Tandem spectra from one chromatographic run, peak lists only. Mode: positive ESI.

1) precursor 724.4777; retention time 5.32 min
big peaks: 437.191
mid-size peaks: 438.196; 149.142; 560.494; 312.238; 440.211; 334.060
small peaks: 504.876; 78.006; 424.172

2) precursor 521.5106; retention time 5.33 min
big peaks: 442.485; 500.795; 498.519; 324.296; 397.476; 391.219; 115.091; 507.991; 361.189; 451.985

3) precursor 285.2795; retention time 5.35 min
big peaks: 270.279; 102.088; 106.085
mid-size peaks: 198.925; 199.075; 190.961; 213.245; 203.022; 218.905; 107.090

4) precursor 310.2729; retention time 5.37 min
big peaks: 294.916; 276.912
mid-size peaks: 276.039; 117.071; 187.146; 115.005; 225.908; 87.955; 222.946; 160.087

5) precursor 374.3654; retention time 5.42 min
big peaks: 312.323; 374.360
mid-size peaks: 224.115; 299.986; 309.867; 102.091; 320.884; 236.116; 133.103; 312.228

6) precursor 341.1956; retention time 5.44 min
big peaks: 149.060; 290.191; 178.955; 163.108
mid-size peaks: 296.873; 159.079; 224.913; 247.090; 148.063; 107.049

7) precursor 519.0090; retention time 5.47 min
big peaks: 184.071; 480.473; 516.300; 410.323
mid-size peaks: 399.159; 479.226; 517.182; 394.863; 377.958; 104.108

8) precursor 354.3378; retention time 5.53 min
big peaks: 354.334
mid-size peaks: 206.883; 249.931; 135.079; 172.065; 310.305; 230.943; 350.157; 264.223; 282.137

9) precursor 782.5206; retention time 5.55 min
big peaks: 368.309; 369.317
mid-size peaks: 437.191; 438.198; 184.073; 104.106; 243.170; 370.417; 330.243; 362.271

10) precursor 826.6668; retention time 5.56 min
big peaks: 495.291; 437.189; 393.043
mid-size peaks: 537.328; 362.237; 691.265; 818.359; 185.127; 438.214; 609.376

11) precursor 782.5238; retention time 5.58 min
big peaks: 368.315
mid-size peaks: 369.317; 437.192; 437.231; 439.213; 370.318; 579.402; 184.076; 513.326
small peaks: 453.179

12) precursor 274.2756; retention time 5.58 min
big peaks: 216.940; 149.015; 198.928
mid-size peaks: 234.952; 252.956; 149.052; 107.084; 129.967; 208.956; 139.038

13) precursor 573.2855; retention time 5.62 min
big peaks: 573.281
mid-size peaks: 142.937; 437.187; 339.997
small peaks: 433.783; 214.985; 354.821; 293.726; 438.204; 522.274

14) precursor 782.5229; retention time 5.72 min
big peaks: 368.312
mid-size peaks: 369.316; 184.072; 437.190; 590.561
small peaks: 437.248; 608.836; 115.035; 316.237; 675.118

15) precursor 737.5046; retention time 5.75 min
big peaks: 737.501
mid-size peaks: 359.253; 113.098; 399.362; 498.243; 332.227; 553.547; 562.134; 167.030; 455.850

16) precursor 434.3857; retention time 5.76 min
big peaks: 328.320; 329.319; 372.347
mid-size peaks: 284.297; 373.352; 342.849; 182.063; 146.118; 244.897; 116.072

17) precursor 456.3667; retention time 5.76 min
big peaks: 456.363
mid-size peaks: 184.073; 231.115
small peaks: 240.911; 352.928; 167.030; 450.287; 300.886; 279.198; 203.090

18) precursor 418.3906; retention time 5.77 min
big peaks: 356.353; 418.387
mid-size peaks: 312.324; 357.352; 132.103; 313.324; 358.351; 256.257; 325.855; 119.089

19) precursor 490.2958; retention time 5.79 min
big peaks: 104.107; 184.073; 431.215
mid-size peaks: 244.120; 432.220; 146.982; 177.058; 173.050; 256.202; 58.952

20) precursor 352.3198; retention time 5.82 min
big peaks: 336.318; 102.095; 352.318; 260.913; 338.338; 106.100; 162.010; 302.085; 106.082; 137.114

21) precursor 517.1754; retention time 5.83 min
big peaks: 517.171; 184.074
small peaks: 146.977; 104.108; 124.997; 421.233; 433.394; 296.966; 312.258; 142.941

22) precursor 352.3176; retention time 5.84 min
big peaks: 336.320
mid-size peaks: 157.098; 282.170; 195.017; 157.049; 294.923; 95.086; 104.021; 303.182; 292.296

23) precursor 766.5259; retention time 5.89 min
big peaks: 437.193; 184.071
mid-size peaks: 438.200; 352.316; 577.572; 703.256; 696.279; 240.106; 140.170; 421.179

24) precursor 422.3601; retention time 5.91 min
big peaks: 422.364
mid-size peaks: 357.359; 420.392; 133.103; 358.348; 419.470; 132.123; 223.029; 331.219; 149.057

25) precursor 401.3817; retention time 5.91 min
big peaks: 401.379
mid-size peaks: 338.339; 399.365; 340.342; 339.345; 186.181; 399.200; 256.272; 244.095; 304.155

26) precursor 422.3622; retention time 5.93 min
big peaks: 422.357
mid-size peaks: 420.398; 420.336; 357.345; 140.064; 174.179; 357.389; 419.328; 331.209; 234.901

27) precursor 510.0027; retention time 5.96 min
big peaks: 184.072; 508.344; 373.284
mid-size peaks: 162.961; 123.094; 443.719; 328.882; 195.000; 463.817; 505.587

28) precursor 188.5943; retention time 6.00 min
big peaks: 156.078; 150.067; 165.081
mid-size peaks: 134.946; 145.022; 150.913; 157.086; 142.975; 138.071; 168.078

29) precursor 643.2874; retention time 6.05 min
big peaks: 385.280; 401.260; 145.049; 155.011; 643.289; 463.218; 361.271; 492.736; 424.873; 357.045

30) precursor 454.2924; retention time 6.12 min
big peaks: 313.272
mid-size peaks: 99.057; 285.145; 289.900; 330.851; 205.048; 452.206; 248.155; 233.000; 131.085

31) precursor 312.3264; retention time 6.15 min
big peaks: 312.326
mid-size peaks: 294.920; 194.115; 310.309; 258.280; 269.911; 134.959; 183.079; 197.050; 265.139

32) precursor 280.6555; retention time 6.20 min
big peaks: 224.124; 210.962; 240.097
mid-size peaks: 232.927; 216.888; 125.004; 136.928; 165.963; 240.025; 262.112

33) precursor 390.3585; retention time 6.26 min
big peaks: 298.309
mid-size peaks: 342.337; 299.314; 390.356; 149.023; 341.175; 343.339; 162.111; 256.261; 388.372

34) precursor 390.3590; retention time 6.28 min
big peaks: 390.356; 256.265; 298.312
mid-size peaks: 343.336; 149.022; 167.087; 136.931; 237.235; 100.075; 231.078

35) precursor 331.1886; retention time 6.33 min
big peaks: 311.313; 268.292; 230.246; 312.330; 118.922; 101.078; 276.912; 318.025; 260.967; 136.932

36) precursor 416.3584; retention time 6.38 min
big peaks: 256.263
mid-size peaks: 416.353; 257.265; 324.326; 398.345; 369.357; 357.350
small peaks: 362.782; 171.062; 271.164

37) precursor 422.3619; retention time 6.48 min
big peaks: 422.358; 256.268
mid-size peaks: 321.144; 149.095; 239.133; 270.284; 368.212; 146.984; 133.096; 149.057

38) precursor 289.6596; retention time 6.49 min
big peaks: 249.177; 260.910; 154.939; 242.919; 192.960; 231.929; 228.984; 260.152; 287.305; 173.097

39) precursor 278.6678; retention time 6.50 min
big peaks: 161.095; 136.059; 124.999; 149.021; 242.132
mid-size peaks: 149.036; 194.825; 212.940; 246.110; 168.091

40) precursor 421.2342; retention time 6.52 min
big peaks: 256.259; 149.097
mid-size peaks: 221.055; 146.981; 252.156; 419.280; 136.061; 184.076; 197.997; 326.901

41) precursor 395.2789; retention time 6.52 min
big peaks: 300.162; 393.203; 383.722; 187.146; 361.741; 288.158; 362.880; 267.157; 241.822; 296.938

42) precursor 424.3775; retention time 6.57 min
big peaks: 424.377
mid-size peaks: 136.928; 363.855; 149.128; 86.875; 240.917; 323.250; 277.177; 344.036; 252.109

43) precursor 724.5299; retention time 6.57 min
big peaks: 184.070; 583.512
mid-size peaks: 279.281; 113.130; 451.284; 97.066; 377.305; 169.197; 265.168; 359.249

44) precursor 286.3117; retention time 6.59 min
big peaks: 284.332; 136.927
mid-size peaks: 268.311; 286.307; 172.948; 240.030; 104.102; 154.938; 237.993; 205.198

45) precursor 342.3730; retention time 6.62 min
big peaks: 342.372; 121.016
mid-size peaks: 268.302; 168.042; 112.988; 213.242; 295.908; 183.933; 188.979; 324.362

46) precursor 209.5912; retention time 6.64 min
big peaks: 157.043
mid-size peaks: 179.008; 107.002; 115.967; 131.087; 96.077; 152.951; 147.073; 156.969; 124.003

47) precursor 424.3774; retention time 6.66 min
big peaks: 424.371
mid-size peaks: 331.205; 272.170; 101.062; 314.266; 109.104; 328.194; 135.079; 276.109; 208.129

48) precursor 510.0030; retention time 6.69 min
big peaks: 353.304; 339.289; 507.331
mid-size peaks: 354.308; 508.337; 104.107; 508.382; 425.302; 184.073; 340.287

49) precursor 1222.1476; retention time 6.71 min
big peaks: 301.140
mid-size peaks: 1121.086; 104.108; 302.150; 301.193; 303.143; 771.141; 944.003; 627.309; 769.590

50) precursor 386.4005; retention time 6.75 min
big peaks: 324.360
mid-size peaks: 341.179; 212.237; 325.362; 274.281; 342.179; 184.205; 325.323; 261.315; 184.073

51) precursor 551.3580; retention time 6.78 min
big peaks: 551.353
mid-size peaks: 184.070; 277.042; 160.135; 219.171; 256.265; 142.937; 352.320; 362.229; 393.955

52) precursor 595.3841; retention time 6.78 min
big peaks: 595.384
mid-size peaks: 263.117
small peaks: 199.164; 344.125; 135.114; 380.406; 256.256; 409.803; 151.129; 184.089

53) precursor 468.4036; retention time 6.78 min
big peaks: 468.401
mid-size peaks: 294.315; 295.316; 207.060; 191.021; 193.843; 297.169; 414.799; 216.988; 154.040

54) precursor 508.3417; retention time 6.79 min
big peaks: 353.306; 336.316; 245.147
mid-size peaks: 120.968; 212.241; 120.083; 155.014; 393.868; 175.023; 319.119

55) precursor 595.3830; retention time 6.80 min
big peaks: 595.382
mid-size peaks: 184.075; 361.208; 104.112; 301.134; 376.190
small peaks: 352.308; 293.164; 428.835; 534.339

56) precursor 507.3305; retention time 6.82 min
big peaks: 507.328
mid-size peaks: 104.108; 125.001
small peaks: 353.307; 228.231; 145.097; 368.334; 108.039; 216.115; 240.090

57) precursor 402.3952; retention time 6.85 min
big peaks: 402.395; 340.355; 361.201; 343.197
mid-size peaks: 341.359; 331.122; 224.046; 200.009; 165.019; 150.111

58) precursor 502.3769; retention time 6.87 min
big peaks: 200.200; 502.374
mid-size peaks: 201.200; 333.911; 121.105; 165.057; 328.298; 322.875; 342.286; 326.207

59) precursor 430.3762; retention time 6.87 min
big peaks: 256.263; 430.373
mid-size peaks: 315.184; 156.135; 311.298; 257.269; 194.778; 260.175; 312.304; 219.017

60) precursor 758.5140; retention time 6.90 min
big peaks: 758.508; 184.074
mid-size peaks: 164.006; 185.078; 153.093; 716.468; 715.469; 120.969; 141.050; 415.261

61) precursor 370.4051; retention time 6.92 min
big peaks: 370.404
mid-size peaks: 312.323; 311.294; 174.189; 92.929; 352.392; 233.161; 234.895; 269.033; 106.082

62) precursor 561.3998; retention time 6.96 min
big peaks: 561.395
mid-size peaks: 256.262; 285.297; 288.915; 399.036; 290.920; 240.951; 193.083; 263.118; 395.270

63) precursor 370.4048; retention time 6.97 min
big peaks: 370.402
mid-size peaks: 312.330; 311.292; 258.277; 301.294; 221.792; 231.037; 110.081; 299.198; 184.892

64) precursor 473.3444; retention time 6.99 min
big peaks: 473.344
mid-size peaks: 286.002; 272.111; 270.074
small peaks: 329.207; 334.140; 119.085; 133.062; 292.902; 404.854

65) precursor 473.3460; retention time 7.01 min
big peaks: 473.344
mid-size peaks: 133.066; 275.178; 179.067; 287.841; 216.979
small peaks: 154.942; 394.014; 261.148; 319.183

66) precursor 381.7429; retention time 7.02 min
big peaks: 341.181; 171.119; 83.996; 340.683; 323.376; 341.223; 308.105; 348.347; 140.069; 191.145

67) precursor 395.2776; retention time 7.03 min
big peaks: 226.183; 169.158; 320.902; 175.147; 231.254; 328.219; 395.274; 257.164; 266.189; 267.157

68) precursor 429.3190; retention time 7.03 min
big peaks: 429.316
mid-size peaks: 311.291; 255.232; 272.886; 136.930; 427.306; 107.047; 179.128; 423.206; 183.114

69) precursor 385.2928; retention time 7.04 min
big peaks: 385.289
mid-size peaks: 341.177; 136.930; 262.216; 184.122; 253.126; 202.099; 280.106; 163.009; 180.903

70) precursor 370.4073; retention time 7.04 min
big peaks: 370.405
mid-size peaks: 354.908; 170.018; 107.092; 131.089; 244.129; 197.986; 230.245; 232.247; 115.037

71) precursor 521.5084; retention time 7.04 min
big peaks: 159.112; 301.891; 462.991; 125.137; 292.150; 157.046; 314.658; 256.262; 387.284; 431.886

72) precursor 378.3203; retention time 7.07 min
big peaks: 376.246
mid-size peaks: 184.072; 376.315; 258.864; 359.181; 68.910; 342.201; 316.201; 341.219; 282.279

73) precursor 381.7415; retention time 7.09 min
big peaks: 123.116; 341.182; 379.313; 159.127; 273.978
mid-size peaks: 352.152; 359.237; 104.108; 241.894; 267.167

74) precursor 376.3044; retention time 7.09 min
big peaks: 374.236; 184.076; 267.189; 104.108
mid-size peaks: 328.341; 368.243; 153.020; 367.663; 266.181; 185.076

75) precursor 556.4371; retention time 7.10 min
big peaks: 256.263
mid-size peaks: 556.436; 257.263; 285.303; 284.297; 369.694; 553.394; 315.152; 453.302; 406.284

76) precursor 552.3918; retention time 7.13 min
big peaks: 552.391; 184.070
mid-size peaks: 550.440; 256.258; 367.336; 119.087; 273.126; 240.032; 549.325; 509.086

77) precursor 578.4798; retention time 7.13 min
big peaks: 578.473
mid-size peaks: 219.176; 285.299; 230.919; 316.294; 560.461; 357.291; 463.813; 517.218; 576.284

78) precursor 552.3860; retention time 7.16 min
big peaks: 552.384
mid-size peaks: 353.833; 520.557; 326.218; 465.318; 533.274; 368.830; 141.050; 302.302; 521.992

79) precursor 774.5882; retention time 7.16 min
big peaks: 184.073
mid-size peaks: 714.513; 592.591; 185.081; 715.503; 347.257; 723.522; 729.446; 164.008; 207.997

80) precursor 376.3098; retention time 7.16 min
big peaks: 374.311; 185.078; 184.072
mid-size peaks: 139.117; 323.229; 222.092; 266.280; 299.897; 257.292; 107.086

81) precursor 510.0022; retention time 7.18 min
big peaks: 508.371
mid-size peaks: 469.325; 442.723; 508.180; 184.078; 467.750; 281.276; 507.853; 391.696; 185.024

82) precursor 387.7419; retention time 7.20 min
big peaks: 341.178
mid-size peaks: 342.187; 280.019; 250.085; 359.183; 195.988; 354.327; 303.223; 324.729; 233.109

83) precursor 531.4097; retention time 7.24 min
big peaks: 228.229
mid-size peaks: 300.288; 531.406; 229.236; 200.203; 376.382; 430.186; 529.210; 396.790; 491.280

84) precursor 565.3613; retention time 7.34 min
big peaks: 565.354
mid-size peaks: 547.343; 235.133; 403.778; 386.270; 278.172; 316.290; 234.115; 408.262; 176.997

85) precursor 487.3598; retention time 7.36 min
big peaks: 487.359; 256.263
mid-size peaks: 125.062; 201.040; 155.001; 247.087; 387.879; 278.079; 292.901; 337.201

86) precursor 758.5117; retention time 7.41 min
big peaks: 184.072
mid-size peaks: 758.508; 164.009; 716.488; 715.466; 575.536; 294.281
small peaks: 381.749; 577.559; 185.074

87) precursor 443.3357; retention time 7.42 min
big peaks: 443.332
mid-size peaks: 313.208; 431.218; 245.087; 348.121; 234.901; 283.207; 240.183; 172.141; 270.238

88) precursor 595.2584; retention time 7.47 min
big peaks: 595.253; 593.232
mid-size peaks: 263.127; 89.003; 119.083; 313.276; 344.205; 263.170; 264.148; 243.173

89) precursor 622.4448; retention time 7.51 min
big peaks: 260.191; 364.257; 259.190; 279.267
mid-size peaks: 481.442; 165.094; 149.130; 131.839; 108.093; 355.248

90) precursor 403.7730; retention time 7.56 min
big peaks: 343.189; 361.198
mid-size peaks: 373.248; 247.234; 313.280; 149.057; 310.102; 231.049; 187.149; 222.089

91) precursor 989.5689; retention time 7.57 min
big peaks: 659.284
mid-size peaks: 660.292; 661.295; 353.266; 573.847; 551.261
small peaks: 790.443; 406.937; 577.861; 810.085

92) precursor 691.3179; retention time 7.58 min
big peaks: 184.072; 691.309
mid-size peaks: 397.348; 118.859; 408.242; 673.218; 357.171; 582.417; 76.037; 313.274

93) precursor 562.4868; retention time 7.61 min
big peaks: 284.293; 304.263; 184.075
mid-size peaks: 235.125; 305.266; 478.315; 413.204; 149.135; 395.774; 316.163

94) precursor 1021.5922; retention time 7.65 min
big peaks: 691.312
mid-size peaks: 692.319; 693.314
small peaks: 212.862; 758.781; 721.790; 621.266; 730.005; 609.661; 691.214

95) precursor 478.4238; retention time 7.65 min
big peaks: 200.199
mid-size peaks: 332.215; 478.420; 350.761; 179.973; 313.274; 200.254; 231.145; 139.075; 238.260

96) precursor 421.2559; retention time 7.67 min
big peaks: 153.055; 147.116; 353.273; 309.128; 301.200; 189.085; 125.059; 183.071; 202.062; 125.002

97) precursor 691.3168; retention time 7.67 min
big peaks: 691.315; 184.072
mid-size peaks: 379.330; 450.363; 363.278; 313.272
small peaks: 239.256; 404.786; 218.978; 380.709

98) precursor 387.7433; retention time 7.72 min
big peaks: 341.181
mid-size peaks: 343.194; 342.180; 327.246; 359.182; 334.820; 303.202; 338.378; 359.720; 184.069

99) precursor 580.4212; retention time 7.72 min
big peaks: 580.419
small peaks: 234.216; 578.325; 179.139; 284.292; 538.286; 450.828; 421.236; 233.161; 414.819

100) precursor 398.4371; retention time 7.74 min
big peaks: 398.434
mid-size peaks: 230.246; 147.116
small peaks: 191.107; 212.233; 343.203; 153.057; 380.418; 358.175; 226.273

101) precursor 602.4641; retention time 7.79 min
big peaks: 602.467
mid-size peaks: 300.292; 323.185; 109.099; 192.172; 301.292; 139.110; 256.266; 267.119; 458.228

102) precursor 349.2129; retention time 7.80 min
big peaks: 219.171; 335.152; 291.158
mid-size peaks: 179.147; 165.078; 230.925; 306.843; 317.143; 205.082; 321.151

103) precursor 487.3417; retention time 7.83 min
big peaks: 312.325
mid-size peaks: 131.057; 214.021; 369.289; 62.053; 430.805; 435.815; 267.153; 367.190; 421.845

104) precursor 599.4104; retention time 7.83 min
big peaks: 147.082; 109.099; 300.285; 159.082; 247.148; 596.595; 233.136; 134.112; 518.535; 157.100

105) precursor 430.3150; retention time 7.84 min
big peaks: 373.303; 381.309; 305.234; 226.956; 427.298; 245.143; 271.251; 241.194; 158.972; 377.147

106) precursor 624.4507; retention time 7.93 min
big peaks: 624.444
mid-size peaks: 184.068; 621.389; 564.333; 404.249; 553.247; 158.963; 236.128; 294.125; 516.558

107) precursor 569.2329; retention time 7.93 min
big peaks: 569.228; 567.478; 508.211; 197.136
mid-size peaks: 123.041; 311.287; 512.331; 145.096; 337.150; 119.083

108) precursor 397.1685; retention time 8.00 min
big peaks: 147.119; 136.928
mid-size peaks: 320.207; 159.147; 341.785; 368.765; 119.083; 313.202; 162.945; 133.884

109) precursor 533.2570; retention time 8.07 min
big peaks: 533.253; 515.243
mid-size peaks: 505.258; 516.254; 517.243; 443.155
small peaks: 349.283; 515.388; 515.307; 104.108

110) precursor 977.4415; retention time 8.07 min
big peaks: 659.278; 803.553; 928.065; 307.212
mid-size peaks: 555.396; 580.292; 843.649; 365.275; 396.778; 269.836

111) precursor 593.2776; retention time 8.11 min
big peaks: 593.271
mid-size peaks: 313.204; 331.213; 534.258; 591.364; 184.084; 313.240; 117.051
small peaks: 157.099; 203.149

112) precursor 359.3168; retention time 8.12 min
big peaks: 135.114; 177.047
mid-size peaks: 256.256; 333.254; 95.050; 103.088; 196.121; 295.204; 287.201; 260.117

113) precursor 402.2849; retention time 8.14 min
big peaks: 343.195
mid-size peaks: 386.334; 203.135; 191.063; 270.159; 395.828; 101.056; 123.121; 152.079; 394.282

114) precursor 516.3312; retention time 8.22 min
big peaks: 516.327; 456.306; 266.136; 344.185
mid-size peaks: 248.125; 202.119; 256.264; 404.199; 457.323; 341.174

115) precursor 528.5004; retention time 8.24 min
big peaks: 528.498
mid-size peaks: 272.257; 283.262; 311.292; 244.225; 273.256
small peaks: 312.295; 466.456; 515.242; 228.230

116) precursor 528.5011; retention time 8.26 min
big peaks: 528.496; 283.262
mid-size peaks: 311.293; 272.257; 244.224; 273.259; 245.227; 228.228; 515.247; 220.033

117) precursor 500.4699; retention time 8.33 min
big peaks: 283.262; 311.292
mid-size peaks: 226.948; 341.237; 312.301; 284.270; 129.059; 403.266; 50.916; 311.354

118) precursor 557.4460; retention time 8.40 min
big peaks: 378.289
mid-size peaks: 378.789; 379.291; 554.499
small peaks: 554.370; 381.292; 340.745; 380.283; 380.802; 471.201

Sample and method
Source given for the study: Bryozoan and Tunicates
MS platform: maXis
Study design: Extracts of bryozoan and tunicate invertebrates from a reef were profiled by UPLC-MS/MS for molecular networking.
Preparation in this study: Invertebrate extracts analysed by UPLC-MS/MS on a maXis instrument.
Material: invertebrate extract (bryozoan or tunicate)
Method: UPLC-MS/MS, maXis
Dataset: Moorea Reef Invertebrate Interactions UPLC MS/MS
MassIVE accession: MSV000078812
